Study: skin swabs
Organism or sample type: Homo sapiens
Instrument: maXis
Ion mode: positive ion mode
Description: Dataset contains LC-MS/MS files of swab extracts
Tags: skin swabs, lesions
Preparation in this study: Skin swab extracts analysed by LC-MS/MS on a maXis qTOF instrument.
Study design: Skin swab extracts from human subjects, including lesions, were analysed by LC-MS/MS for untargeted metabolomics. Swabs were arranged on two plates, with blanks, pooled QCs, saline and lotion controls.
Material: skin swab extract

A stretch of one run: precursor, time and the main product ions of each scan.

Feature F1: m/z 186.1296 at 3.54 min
Abundant, above 40% of base peak at m/z 145.103	163.115	186.130.
Less abundant, 10-40% at m/z 99.062	139.107	146.106	153.136	158.117	181.123.
Low abundance, below 10% at m/z 145.957.

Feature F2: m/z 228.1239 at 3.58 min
Abundant, above 40% of base peak at m/z 228.123.
Less abundant, 10-40% at m/z 114.093	153.062	162.992	169.122	226.159.
Low abundance, below 10% at m/z 186.109.

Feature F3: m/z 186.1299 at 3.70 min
Abundant, above 40% of base peak at m/z 145.104	163.115	186.132.
Less abundant, 10-40% at m/z 97.989	107.051	114.958	127.096	163.141	164.118	181.128.

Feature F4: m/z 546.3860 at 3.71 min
Abundant, above 40% of base peak at m/z 546.384.
Less abundant, 10-40% at m/z 133.086	177.115	193.123	205.150	228.120	453.302	482.734	529.352	544.363.

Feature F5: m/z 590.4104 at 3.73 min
Abundant, above 40% of base peak at m/z 590.414.
Less abundant, 10-40% at m/z 101.058	103.075	133.082	287.134	324.688	383.215	392.665	418.746	573.383.

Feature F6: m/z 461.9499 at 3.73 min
Abundant, above 40% of base peak at m/z 89.060	133.086.
Less abundant, 10-40% at m/z 131.071	155.102	156.110	205.144	226.221	305.852	372.148	427.155.

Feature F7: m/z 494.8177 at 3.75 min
Abundant, above 40% of base peak at m/z 89.061	133.087.
Less abundant, 10-40% at m/z 103.028	115.065	175.099	177.110	265.154	287.179	389.208	493.220.

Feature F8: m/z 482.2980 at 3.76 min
Abundant, above 40% of base peak at m/z 177.112.
Less abundant, 10-40% at m/z 131.031	133.085	221.145	232.135	257.164	265.170	378.267	411.289	453.281.

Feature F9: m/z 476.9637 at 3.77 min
Abundant, above 40% of base peak at m/z 89.062	133.086	177.112.
Less abundant, 10-40% at m/z 130.087	174.110	207.069	217.144	221.135	282.201	455.203.

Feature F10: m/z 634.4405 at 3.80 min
Abundant, above 40% of base peak at m/z 634.439.
Less abundant, 10-40% at m/z 176.083	309.194	617.406	628.673	632.334.
Low abundance, below 10% at m/z 89.059	339.184	488.257	540.195.

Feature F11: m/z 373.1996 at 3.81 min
Abundant, above 40% of base peak at m/z 109.101	164.921	188.085	208.207	249.110	257.151	264.201	291.191	321.202	338.211.

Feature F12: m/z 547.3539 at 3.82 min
Abundant, above 40% of base peak at m/z 89.063	133.085	177.114	318.722.
Less abundant, 10-40% at m/z 232.127	265.164	319.206	405.245	541.333	547.347.

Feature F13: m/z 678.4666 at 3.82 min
Abundant, above 40% of base peak at m/z 678.463.
Less abundant, 10-40% at m/z 225.134	228.097	312.179	363.082	418.114	459.446	523.940	547.632	661.438.

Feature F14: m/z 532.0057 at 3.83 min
Abundant, above 40% of base peak at m/z 133.086	177.115	221.138.
Less abundant, 10-40% at m/z 89.063	103.040	117.089	146.094	175.096	181.069	265.160.

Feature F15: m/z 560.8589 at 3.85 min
Abundant, above 40% of base peak at m/z 133.087.
Less abundant, 10-40% at m/z 87.041	89.059	131.066	144.078	177.111	215.126	309.197	353.215	397.263.

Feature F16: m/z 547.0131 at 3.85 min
Abundant, above 40% of base peak at m/z 133.084	177.116.
Less abundant, 10-40% at m/z 89.059	115.074	155.097	175.105	221.136	309.193	473.286	541.311.

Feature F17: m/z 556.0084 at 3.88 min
Abundant, above 40% of base peak at m/z 89.059	103.040	133.085	177.110.
Less abundant, 10-40% at m/z 87.052	124.078	146.092	243.159	307.181	552.805.

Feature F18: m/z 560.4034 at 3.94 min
Abundant, above 40% of base peak at m/z 543.368	560.403.
Less abundant, 10-40% at m/z 133.086	188.106	191.121	263.235	394.697	412.234	558.388	558.776.

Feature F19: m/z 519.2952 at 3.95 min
Abundant, above 40% of base peak at m/z 193.052	237.077.
Less abundant, 10-40% at m/z 133.086	135.091	228.115	261.149	281.100	347.681	499.329	510.777.

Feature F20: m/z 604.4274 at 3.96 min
Abundant, above 40% of base peak at m/z 587.400	604.429.
Less abundant, 10-40% at m/z 101.057	219.161	242.897	263.185	278.203	335.233	371.180	489.931.

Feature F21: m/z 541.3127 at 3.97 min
Abundant, above 40% of base peak at m/z 193.051	237.074.
Less abundant, 10-40% at m/z 194.053	214.124	238.076	320.145	350.164	488.253	498.484	532.822.

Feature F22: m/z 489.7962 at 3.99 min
Abundant, above 40% of base peak at m/z 89.058	133.087	177.113	221.138.
Less abundant, 10-40% at m/z 87.047	117.089	124.079	134.088	146.095	292.924.

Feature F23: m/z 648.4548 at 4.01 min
Abundant, above 40% of base peak at m/z 648.458.
Less abundant, 10-40% at m/z 103.093	177.109	192.132	198.122	385.718	417.125	622.294	631.427	645.068.

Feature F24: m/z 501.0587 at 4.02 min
Abundant, above 40% of base peak at m/z 89.060	133.087	177.112.
Less abundant, 10-40% at m/z 87.041	124.079	155.099	178.118	219.123	221.141	243.147.

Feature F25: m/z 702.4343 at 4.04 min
Abundant, above 40% of base peak at m/z 133.085	177.113.
Less abundant, 10-40% at m/z 175.103	203.132	221.139	265.158	287.180	457.135	683.149	699.092.

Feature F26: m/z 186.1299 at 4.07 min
Abundant, above 40% of base peak at m/z 127.094	127.972	163.117	186.134.
Less abundant, 10-40% at m/z 179.948.

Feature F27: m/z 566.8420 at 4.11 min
Abundant, above 40% of base peak at m/z 133.085	177.112.
Less abundant, 10-40% at m/z 89.058	124.080	155.098	168.105	175.099	199.122	221.139	520.354.

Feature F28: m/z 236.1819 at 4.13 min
Abundant, above 40% of base peak at m/z 95.085	171.114.
Less abundant, 10-40% at m/z 109.100	127.112	142.068	171.172	177.128	179.099	183.175	236.179.

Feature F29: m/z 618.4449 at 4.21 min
Abundant, above 40% of base peak at m/z 601.417	618.439.
Less abundant, 10-40% at m/z 116.037	131.070	236.169	247.932	393.897	477.990	598.086	610.876.

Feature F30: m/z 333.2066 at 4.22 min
Abundant, above 40% of base peak at m/z 269.193	315.190	333.211.
Less abundant, 10-40% at m/z 183.114	245.132	251.185	254.163	259.135	289.213	317.217.

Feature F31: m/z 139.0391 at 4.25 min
Abundant, above 40% of base peak at m/z 139.041.
Less abundant, 10-40% at m/z 121.024.
Low abundance, below 10% at m/z 95.048.

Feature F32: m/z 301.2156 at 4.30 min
Abundant, above 40% of base peak at m/z 299.158	301.212.
Less abundant, 10-40% at m/z 121.104	168.130	217.952	232.103	240.238	241.143	255.212	267.161.

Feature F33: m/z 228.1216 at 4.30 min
Abundant, above 40% of base peak at m/z 228.124.
Less abundant, 10-40% at m/z 119.079	174.133	209.128	213.161.
Low abundance, below 10% at m/z 114.969	129.977	171.112	186.951	191.180.

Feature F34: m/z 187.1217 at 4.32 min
Abundant, above 40% of base peak at m/z 187.125.
Less abundant, 10-40% at m/z 117.961	134.095	159.969	163.116.
Low abundance, below 10% at m/z 95.083	164.114.

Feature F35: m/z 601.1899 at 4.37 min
Abundant, above 40% of base peak at m/z 601.185.
Less abundant, 10-40% at m/z 89.058	133.085	188.100	190.120	221.126	281.105	438.222	491.593	507.300.

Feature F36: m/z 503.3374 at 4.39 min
Abundant, above 40% of base peak at m/z 503.333.
Less abundant, 10-40% at m/z 133.088	210.115	277.198	299.111	304.173	459.353	461.042	485.258	486.339.

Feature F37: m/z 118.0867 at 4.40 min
Abundant, above 40% of base peak at m/z 118.086.
Less abundant, 10-40% at m/z 118.131.
Low abundance, below 10% at m/z 118.160.

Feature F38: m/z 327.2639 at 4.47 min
Abundant, above 40% of base peak at m/z 327.264.
Less abundant, 10-40% at m/z 101.062	139.072	161.131	201.093	202.966	262.839	291.192	307.038	308.136.

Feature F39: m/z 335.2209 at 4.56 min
Abundant, above 40% of base peak at m/z 163.151	243.212	245.190	289.221	317.213.
Less abundant, 10-40% at m/z 109.099	159.132	197.138	271.201	333.209.

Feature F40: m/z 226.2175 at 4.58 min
Abundant, above 40% of base peak at m/z 226.217.
Less abundant, 10-40% at m/z 119.955	143.994	202.091	203.158.
Low abundance, below 10% at m/z 93.070	189.125.

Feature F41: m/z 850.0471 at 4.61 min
Abundant, above 40% of base peak at m/z 808.001	850.047.
Less abundant, 10-40% at m/z 75.042	187.153	228.126	431.959	503.907	676.986	754.406	809.005.

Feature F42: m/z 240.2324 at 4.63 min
Abundant, above 40% of base peak at m/z 240.233.
Less abundant, 10-40% at m/z 200.046	202.079	224.125	237.123.
Low abundance, below 10% at m/z 155.047	193.162	223.154	224.233	225.123.

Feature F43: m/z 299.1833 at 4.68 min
Abundant, above 40% of base peak at m/z 299.183.
Less abundant, 10-40% at m/z 95.103	179.085	240.229	256.229	261.071	279.174	283.208.
Low abundance, below 10% at m/z 173.129	257.243.

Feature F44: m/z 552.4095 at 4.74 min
Abundant, above 40% of base peak at m/z 552.407.
Low abundance, below 10% at m/z 87.042	270.247	276.156	338.217	359.233	361.229	375.195	465.408	508.976.

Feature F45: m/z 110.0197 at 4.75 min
Abundant, above 40% of base peak at m/z 98.510	110.019.
Less abundant, 10-40% at m/z 88.955	99.534.
Low abundance, below 10% at m/z 98.724.

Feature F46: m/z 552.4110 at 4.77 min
Abundant, above 40% of base peak at m/z 228.122	552.408.
Less abundant, 10-40% at m/z 133.082	219.162	258.177	307.223	385.085	529.306	536.387	543.890.

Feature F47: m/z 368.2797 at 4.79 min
Abundant, above 40% of base peak at m/z 107.087	167.107	321.204	349.201.
Less abundant, 10-40% at m/z 99.119	101.060	173.135	285.185	307.252	323.217.

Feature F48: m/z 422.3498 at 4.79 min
Abundant, above 40% of base peak at m/z 422.346.
Less abundant, 10-40% at m/z 101.073	167.120	214.168	223.117	280.152	286.274	305.161	420.319.
Low abundance, below 10% at m/z 345.200.

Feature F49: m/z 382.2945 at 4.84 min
Abundant, above 40% of base peak at m/z 317.214.
Less abundant, 10-40% at m/z 102.062	163.142	255.207	288.054	302.219	326.212	365.143	380.186	380.277.

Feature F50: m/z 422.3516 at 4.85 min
Abundant, above 40% of base peak at m/z 422.348.
Less abundant, 10-40% at m/z 267.213.
Low abundance, below 10% at m/z 104.070	147.097	195.119	203.135	239.144	294.241	379.212	404.361.

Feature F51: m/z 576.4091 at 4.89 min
Abundant, above 40% of base peak at m/z 408.229	576.411.
Less abundant, 10-40% at m/z 162.031	206.053	288.142	350.658	369.163	400.304	401.307	407.205.

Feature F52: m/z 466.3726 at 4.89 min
Abundant, above 40% of base peak at m/z 159.103	466.375.
Less abundant, 10-40% at m/z 133.089	242.247	271.126	274.157	377.678	411.278	415.153	432.312.

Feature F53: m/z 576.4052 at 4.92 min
Abundant, above 40% of base peak at m/z 408.222	576.403.
Less abundant, 10-40% at m/z 161.118	177.110	231.169	362.213	409.005	409.116	455.084	532.370.

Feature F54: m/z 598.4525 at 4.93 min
Abundant, above 40% of base peak at m/z 598.450.
Low abundance, below 10% at m/z 146.091	188.105	298.184	374.320	418.357	419.357	430.349	580.465	596.440.

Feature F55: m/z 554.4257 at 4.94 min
Abundant, above 40% of base peak at m/z 554.426.
Less abundant, 10-40% at m/z 89.062	93.033	175.107	206.058	217.126	268.121	311.206	392.097	511.322.

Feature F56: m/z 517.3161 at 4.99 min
Abundant, above 40% of base peak at m/z 269.172.
Less abundant, 10-40% at m/z 147.100	172.143	177.106	205.150	309.876	404.044	476.120	499.297	515.317.

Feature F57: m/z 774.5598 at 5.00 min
Abundant, above 40% of base peak at m/z 774.556.
Less abundant, 10-40% at m/z 313.239	769.141.
Low abundance, below 10% at m/z 229.188	247.135	305.148	377.652	511.346	561.956	707.825.

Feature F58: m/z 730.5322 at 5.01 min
Abundant, above 40% of base peak at m/z 730.530.
Less abundant, 10-40% at m/z 242.146	291.156	344.727	375.214	376.212	397.278	539.736	706.702	727.377.

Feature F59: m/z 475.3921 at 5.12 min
Abundant, above 40% of base peak at m/z 240.231	475.394.
Less abundant, 10-40% at m/z 236.166	241.235.
Low abundance, below 10% at m/z 228.115	302.724	456.256.

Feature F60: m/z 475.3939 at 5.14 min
Abundant, above 40% of base peak at m/z 240.231	475.398.
Less abundant, 10-40% at m/z 236.166	238.167	241.232	319.238	326.139	389.155	439.306	473.302.

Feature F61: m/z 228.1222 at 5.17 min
Abundant, above 40% of base peak at m/z 228.123.
Less abundant, 10-40% at m/z 95.086	111.118	187.116.
Low abundance, below 10% at m/z 95.861	145.931	204.966.

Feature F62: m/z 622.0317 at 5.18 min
Abundant, above 40% of base peak at m/z 622.031.
Less abundant, 10-40% at m/z 413.975.
Low abundance, below 10% at m/z 117.088	133.086	246.921	357.200	371.977	385.097	454.155	538.595.

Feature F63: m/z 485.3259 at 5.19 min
Abundant, above 40% of base peak at m/z 485.326.
Less abundant, 10-40% at m/z 153.111	176.124	187.145	268.142	327.196	338.276	357.186	359.292	482.280.

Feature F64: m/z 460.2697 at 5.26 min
Abundant, above 40% of base peak at m/z 119.085	415.213	460.270.
Less abundant, 10-40% at m/z 120.091	129.053	135.081	193.920	281.144	416.217.
Low abundance, below 10% at m/z 113.962.

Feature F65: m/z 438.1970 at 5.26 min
Abundant, above 40% of base peak at m/z 436.282	438.194.
Less abundant, 10-40% at m/z 103.075	157.127	175.042	205.141	227.033	329.220	393.317	419.228.

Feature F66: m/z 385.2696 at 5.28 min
Abundant, above 40% of base peak at m/z 185.092.
Less abundant, 10-40% at m/z 186.094	203.102	385.270.

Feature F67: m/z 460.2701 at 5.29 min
Abundant, above 40% of base peak at m/z 119.086	362.323.
Less abundant, 10-40% at m/z 213.929	231.265	273.152	282.147	376.123	415.212	416.212	460.264.

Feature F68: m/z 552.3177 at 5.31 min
Abundant, above 40% of base peak at m/z 472.360	473.364.
Less abundant, 10-40% at m/z 290.865.
Low abundance, below 10% at m/z 113.096	133.090	259.141	471.749	474.350	518.333	526.985.

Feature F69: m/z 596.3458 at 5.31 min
Abundant, above 40% of base peak at m/z 516.387.
Less abundant, 10-40% at m/z 298.209	517.394.
Low abundance, below 10% at m/z 89.067	204.119	247.117	296.120	303.157	581.329	594.397.

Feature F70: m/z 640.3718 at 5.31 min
Abundant, above 40% of base peak at m/z 359.225	560.412	561.413.
Less abundant, 10-40% at m/z 98.060	125.010	133.086	243.162	335.137	341.108	637.439.

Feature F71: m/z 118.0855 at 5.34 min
Abundant, above 40% of base peak at m/z 118.088.
Less abundant, 10-40% at m/z 117.089	118.067.

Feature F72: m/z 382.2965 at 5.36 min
Abundant, above 40% of base peak at m/z 382.293.
Less abundant, 10-40% at m/z 142.938	204.131	245.054	299.217	309.191	341.208	343.185	364.265	364.319.

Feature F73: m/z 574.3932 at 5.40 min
Abundant, above 40% of base peak at m/z 574.389.
Less abundant, 10-40% at m/z 275.026	371.247	427.767	571.353.
Low abundance, below 10% at m/z 145.105	235.167	293.201	311.118	397.241.

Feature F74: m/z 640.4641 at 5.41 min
Abundant, above 40% of base peak at m/z 359.223	402.323	446.346	490.373	640.461.
Less abundant, 10-40% at m/z 287.200	319.220	360.221	366.756	491.369.

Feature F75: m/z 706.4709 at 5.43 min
Abundant, above 40% of base peak at m/z 706.468.
Less abundant, 10-40% at m/z 257.037	309.271	358.204	433.078	572.297	611.155	627.224	704.459	704.507.

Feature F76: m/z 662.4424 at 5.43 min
Abundant, above 40% of base peak at m/z 662.444.
Less abundant, 10-40% at m/z 133.095	206.061	289.234	325.146	426.228	605.073	643.467	659.831	660.481.

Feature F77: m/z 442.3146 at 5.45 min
Abundant, above 40% of base peak at m/z 319.124	379.164	442.320.
Less abundant, 10-40% at m/z 132.082	205.156	217.104	362.110	401.192	403.135	404.835.

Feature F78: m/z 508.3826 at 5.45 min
Abundant, above 40% of base peak at m/z 226.218.
Less abundant, 10-40% at m/z 185.128	205.154	224.140	227.212	279.174	376.220	447.287	464.383	493.294.

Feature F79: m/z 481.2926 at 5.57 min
Abundant, above 40% of base peak at m/z 341.214	481.299.
Less abundant, 10-40% at m/z 104.107	151.097	164.117	167.041	296.131	399.157	437.246	474.284.

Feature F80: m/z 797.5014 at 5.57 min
Abundant, above 40% of base peak at m/z 339.193.
Less abundant, 10-40% at m/z 321.184	479.259	481.300	483.357	485.221	489.286	654.290	795.508	797.497.

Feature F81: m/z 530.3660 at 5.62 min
Abundant, above 40% of base peak at m/z 530.363.
Low abundance, below 10% at m/z 191.130	259.227	261.138	287.125	327.201	383.150	406.357	471.311	515.355.

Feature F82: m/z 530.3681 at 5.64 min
Abundant, above 40% of base peak at m/z 530.363.
Less abundant, 10-40% at m/z 450.399	511.383	528.410.
Low abundance, below 10% at m/z 109.100	177.113	323.210	346.256	463.229	487.343.

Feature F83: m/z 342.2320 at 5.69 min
Abundant, above 40% of base peak at m/z 176.114	245.247	262.279	262.923.
Less abundant, 10-40% at m/z 109.107	149.132	265.088	340.208.

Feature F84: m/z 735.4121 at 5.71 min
Abundant, above 40% of base peak at m/z 341.267	421.223.
Less abundant, 10-40% at m/z 342.269	422.227.
Low abundance, below 10% at m/z 297.238	319.283	371.112	635.440.

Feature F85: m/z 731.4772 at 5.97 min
Abundant, above 40% of base peak at m/z 319.227.
Less abundant, 10-40% at m/z 320.231	649.446.
Low abundance, below 10% at m/z 413.196	605.421	650.451.

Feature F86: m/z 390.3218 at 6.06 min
Abundant, above 40% of base peak at m/z 240.232	390.322.
Less abundant, 10-40% at m/z 241.232	311.253.
Low abundance, below 10% at m/z 362.326.

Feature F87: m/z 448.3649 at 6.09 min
Abundant, above 40% of base peak at m/z 254.248.
Less abundant, 10-40% at m/z 255.251	448.363.

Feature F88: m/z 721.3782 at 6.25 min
Abundant, above 40% of base peak at m/z 721.377.
Low abundance, below 10% at m/z 177.114	601.425	602.430	619.438	620.436	621.445	622.441	641.484	642.497.

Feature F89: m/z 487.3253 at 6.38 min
Abundant, above 40% of base peak at m/z 487.324.
Less abundant, 10-40% at m/z 485.290	485.790.
Low abundance, below 10% at m/z 121.065	133.085	165.089	177.109	265.167	391.346	485.348.

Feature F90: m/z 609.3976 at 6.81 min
Abundant, above 40% of base peak at m/z 609.396.
Less abundant, 10-40% at m/z 531.392	607.325	607.393.
Low abundance, below 10% at m/z 210.112	227.202	229.214	606.417	606.435	606.900.

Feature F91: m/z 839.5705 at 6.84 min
Abundant, above 40% of base peak at m/z 839.565.
Less abundant, 10-40% at m/z 161.116	425.214	837.579.
Low abundance, below 10% at m/z 133.082	277.085	394.320	779.530	780.553	835.637.

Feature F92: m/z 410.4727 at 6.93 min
Abundant, above 40% of base peak at m/z 410.472.
Low abundance, below 10% at m/z 95.093	101.058	123.118	147.105	191.098	209.105	229.277	391.340	394.241.

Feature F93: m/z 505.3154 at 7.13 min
Abundant, above 40% of base peak at m/z 505.314.
Less abundant, 10-40% at m/z 89.059	133.086	503.339.
Low abundance, below 10% at m/z 117.089	134.091	177.112	178.116	229.215	379.166.

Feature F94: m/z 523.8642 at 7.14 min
Abundant, above 40% of base peak at m/z 133.089	417.239	445.263	515.349.
Less abundant, 10-40% at m/z 160.980	313.209	351.277	407.348	515.792	521.343.

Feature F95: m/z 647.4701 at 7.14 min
Abundant, above 40% of base peak at m/z 647.469.
Low abundance, below 10% at m/z 138.096	147.102	161.121	185.155	227.138	245.184	603.143	643.923	645.421.

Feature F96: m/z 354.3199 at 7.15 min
Abundant, above 40% of base peak at m/z 331.305	354.318.
Less abundant, 10-40% at m/z 75.025	99.061	117.072	175.154	255.126	302.282	332.306	338.346.

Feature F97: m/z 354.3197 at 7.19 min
Abundant, above 40% of base peak at m/z 331.162	331.303	354.318.
Less abundant, 10-40% at m/z 101.044	199.025	203.013	228.120	313.293	332.320	338.343.

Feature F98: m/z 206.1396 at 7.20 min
Abundant, above 40% of base peak at m/z 206.141.
Less abundant, 10-40% at m/z 102.052	170.119	188.127.

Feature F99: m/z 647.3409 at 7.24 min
Abundant, above 40% of base peak at m/z 647.342.
Low abundance, below 10% at m/z 309.153	311.146	527.392	528.394	544.393	563.371	565.366	567.379	567.445.

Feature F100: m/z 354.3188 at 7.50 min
Abundant, above 40% of base peak at m/z 331.303	354.319.
Less abundant, 10-40% at m/z 101.045	125.078	143.086	167.105	295.278	313.288	349.313.
Low abundance, below 10% at m/z 93.061.

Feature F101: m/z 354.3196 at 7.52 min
Abundant, above 40% of base peak at m/z 331.301	354.318.
Less abundant, 10-40% at m/z 113.078	313.291	332.311.
Low abundance, below 10% at m/z 175.117	226.107	314.293	331.379	333.304.

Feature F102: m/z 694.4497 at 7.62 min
Abundant, above 40% of base peak at m/z 691.492	692.495	694.451.
Less abundant, 10-40% at m/z 89.061	129.103	131.068	395.274	581.463	628.920	650.421.

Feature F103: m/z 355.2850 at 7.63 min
Abundant, above 40% of base peak at m/z 355.286.
Less abundant, 10-40% at m/z 331.302.
Low abundance, below 10% at m/z 95.083	99.063	109.103	113.072	127.110	155.133	257.109	313.289.

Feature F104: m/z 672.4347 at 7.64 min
Abundant, above 40% of base peak at m/z 672.433.
Less abundant, 10-40% at m/z 133.087	606.924	669.957	670.456.
Low abundance, below 10% at m/z 141.128	188.101	606.388	628.401	628.902.

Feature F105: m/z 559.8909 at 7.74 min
Abundant, above 40% of base peak at m/z 188.104	551.380	559.890.
Less abundant, 10-40% at m/z 123.082	133.087	418.249	421.244	439.252	529.372	551.875.

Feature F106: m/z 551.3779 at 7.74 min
Abundant, above 40% of base peak at m/z 471.361.
Less abundant, 10-40% at m/z 276.147	283.176	298.350	472.370	483.982	518.344	519.344	548.345	548.854.

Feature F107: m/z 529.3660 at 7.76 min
Abundant, above 40% of base peak at m/z 117.091	133.083	177.110	229.222	333.189	449.391	526.313	526.831	527.327	527.829.

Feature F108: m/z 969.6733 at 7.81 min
Abundant, above 40% of base peak at m/z 967.690	969.664.
Less abundant, 10-40% at m/z 881.618.
Low abundance, below 10% at m/z 495.308	694.964	779.921	861.492	882.618	965.723	966.634.

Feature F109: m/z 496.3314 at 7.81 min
Abundant, above 40% of base peak at m/z 496.325.
Less abundant, 10-40% at m/z 89.058	141.130	243.303	334.210	344.744	353.208	373.718	397.964	494.550.

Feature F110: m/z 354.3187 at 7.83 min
Abundant, above 40% of base peak at m/z 331.302	354.320.
Less abundant, 10-40% at m/z 313.291	352.358.
Low abundance, below 10% at m/z 99.065	113.081	116.059	131.092	295.286	332.310.

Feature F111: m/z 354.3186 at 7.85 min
Abundant, above 40% of base peak at m/z 331.304	354.318.
Less abundant, 10-40% at m/z 295.281	313.294	332.303.
Low abundance, below 10% at m/z 86.098	99.061	169.191	296.289	314.282.

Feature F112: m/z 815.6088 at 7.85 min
Abundant, above 40% of base peak at m/z 133.088	815.611.
Less abundant, 10-40% at m/z 177.110	228.118	309.188	313.306	359.340	736.524	776.455	813.512.

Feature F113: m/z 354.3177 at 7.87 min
Abundant, above 40% of base peak at m/z 331.298	354.319.
Less abundant, 10-40% at m/z 99.062	131.091	313.291	332.307.
Low abundance, below 10% at m/z 89.046	91.027	101.040	295.287.

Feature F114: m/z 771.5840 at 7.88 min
Abundant, above 40% of base peak at m/z 771.589.
Less abundant, 10-40% at m/z 115.112	133.089	177.101	184.070	221.137	313.305	357.333	591.367	691.488.

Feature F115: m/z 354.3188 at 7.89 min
Abundant, above 40% of base peak at m/z 331.304	354.319.
Less abundant, 10-40% at m/z 111.062	113.077	332.308.
Low abundance, below 10% at m/z 97.044	99.063	101.040	102.037	117.075.

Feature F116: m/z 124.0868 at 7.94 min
Abundant, above 40% of base peak at m/z 124.086.
Less abundant, 10-40% at m/z 107.058.

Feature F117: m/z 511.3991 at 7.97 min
Abundant, above 40% of base peak at m/z 261.221	319.261	511.403.
Less abundant, 10-40% at m/z 127.145	163.110	207.944	262.228	284.710	320.268	508.466.

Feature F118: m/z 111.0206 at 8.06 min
Abundant, above 40% of base peak at m/z 84.993.
Less abundant, 10-40% at m/z 101.047.
